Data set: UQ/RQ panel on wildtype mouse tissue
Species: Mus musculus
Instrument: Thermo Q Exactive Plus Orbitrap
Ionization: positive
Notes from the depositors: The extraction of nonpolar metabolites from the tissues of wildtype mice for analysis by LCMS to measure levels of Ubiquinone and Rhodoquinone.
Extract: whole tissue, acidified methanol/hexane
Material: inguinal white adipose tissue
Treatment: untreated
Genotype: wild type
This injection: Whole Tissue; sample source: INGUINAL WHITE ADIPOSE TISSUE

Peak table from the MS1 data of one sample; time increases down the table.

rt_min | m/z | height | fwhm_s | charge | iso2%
0.19 | 601.524 | 1.5e4 | 8 | - | -
0.37 | 788.629 | 1.5e4 | 5 | - | -
0.38 | 601.526 | 1.4e4 | 4 | - | -
0.47 | 750.543 | 3.1e4 | 4 | 1 | -
0.47 | 788.627 | 2.5e4 | 3 | 1 | -
0.47 | 812.516 | 2.7e4 | 4 | 1 | -
0.47 | 766.542 | 2.2e4 | 4 | - | -
0.47 | 792.564 | 1.7e4 | 6 | 1 | -
0.47 | 786.605 | 1.5e4 | 3 | 1 | -
0.47 | 725.530 | 1.5e4 | 4 | - | -
0.47 | 748.528 | 1.5e4 | 4 | - | -
0.47 | 761.589 | 1.4e4 | 4 | - | -
0.48 | 620.443 | 2.1e4 | 4 | 1 | -
0.48 | 836.542 | 1.7e4 | 6 | - | -
0.48 | 722.505 | 1.6e4 | 4 | - | -
0.48 | 634.454 | 2.0e4 | 4 | 1 | -
0.48 | 759.575 | 1.7e4 | 4 | - | -
0.48 | 696.436 | 1.6e4 | 2 | - | -
0.48 | 694.148 | 3.9e4 | 1 | - | -
0.48 | 652.412 | 2.6e4 | 1 | 1 | -
0.48 | 841.146 | 1.7e4 | 1 | - | -
0.48 | 633.155 | 1.5e4 | 1 | - | -
0.48 | 678.156 | 3.5e4 | 1 | - | -
0.48 | 608.387 | 2.7e4 | 1 | 1 | -
0.48 | 662.203 | 2.5e4 | 1 | - | -
0.48 | 605.111 | 1.6e4 | 1 | 1 | -
0.48 | 809.196 | 1.5e4 | 1 | - | -
0.64 | 788.628 | 1.6e4 | 14 | - | -
0.81 | 790.559 | 3.4e4 | 17 | - | -
0.83 | 884.596 | 1.8e4 | 2 | 1 | -
0.85 | 840.569 | 3.8e4 | 2 | 1 | 18
0.86 | 791.564 | 1.7e4 | 18 | - | -
0.87 | 627.537 | 1.7e4 | 66 | - | -
0.87 | 750.543 | 1.6e4 | 39 | - | -
0.88 | 790.460 | 1.8e4 | 1 | - | -
0.88 | 619.520 | 1.5e4 | 2 | 1 | -
0.89 | 688.582 | 1.9e4 | 2 | - | -
0.89 | 812.523 | 1.5e4 | 9 | - | -
0.99 | 766.541 | 1.6e4 | 18 | 1 | -
0.99 | 688.521 | 2.1e4 | 4 | 1 | -
